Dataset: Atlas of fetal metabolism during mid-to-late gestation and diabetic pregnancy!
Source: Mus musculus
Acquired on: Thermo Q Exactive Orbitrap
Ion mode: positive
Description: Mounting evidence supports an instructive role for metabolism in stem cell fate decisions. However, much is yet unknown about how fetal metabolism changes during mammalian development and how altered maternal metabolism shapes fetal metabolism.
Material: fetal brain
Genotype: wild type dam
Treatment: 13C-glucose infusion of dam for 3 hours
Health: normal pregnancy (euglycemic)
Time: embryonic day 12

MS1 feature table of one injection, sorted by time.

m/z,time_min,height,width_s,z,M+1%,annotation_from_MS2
104.0708,1.27,7.4e5,40,-,-,
590.3593,1.37,1.2e6,12,-,-,
532.3541,1.37,8.5e5,12,-,-,
518.3384,1.37,5.6e5,9,-,-,
504.3228,1.42,5.2e7,12,1,32,
654.3306,1.42,1.5e7,15,1,35,
904.5886,1.42,2.6e6,12,1,56,
836.5423,1.42,1.7e6,15,1,55,C46H78NO10P [M+H]+
902.5755,1.42,1.7e6,17,1,56,
487.2957,1.42,1.5e6,15,1,29,
766.5338,1.42,1.4e6,32,1,47,
812.5426,1.42,1.1e6,12,1,53,
637.3026,1.42,9.4e5,15,1,36,
72.7028,1.42,8.9e5,12,-,-,
762.5288,1.42,6.7e5,15,-,-,
876.5584,1.42,6.0e5,15,1,50,
788.5450,1.42,5.6e5,20,1,51,
801.5504,1.42,5.4e5,15,-,-,
672.3413,1.42,4.6e5,15,-,-,
808.5123,1.42,4.5e5,15,-,-,
716.5212,1.42,4.3e5,26,1,62,
840.5730,1.42,4.3e5,12,-,-,
810.5270,1.42,3.5e5,12,-,-,
350.2061,1.42,2.7e5,26,-,-,
290.1886,1.42,2.6e5,12,-,-,
557.5035,1.42,2.5e5,29,-,-,
782.5675,1.47,1.0e7,20,1,49,
784.5825,1.47,7.0e6,23,1,44,
808.5829,1.47,5.7e6,20,1,51,
768.5685,1.47,4.2e6,14,1,59,
806.5677,1.47,3.9e6,20,1,51,
810.5979,1.47,3.8e6,20,1,59,
756.5521,1.47,3.4e6,23,1,54,
638.3356,1.47,2.8e6,17,1,38,
918.5753,1.47,2.4e6,20,1,58,
780.5521,1.47,2.3e6,20,1,60,
834.5984,1.47,1.6e6,17,1,46,
81.3941,1.47,1.5e6,26,-,-,
836.6135,1.47,1.4e6,17,1,39,
376.3413,1.47,1.4e6,26,-,-,
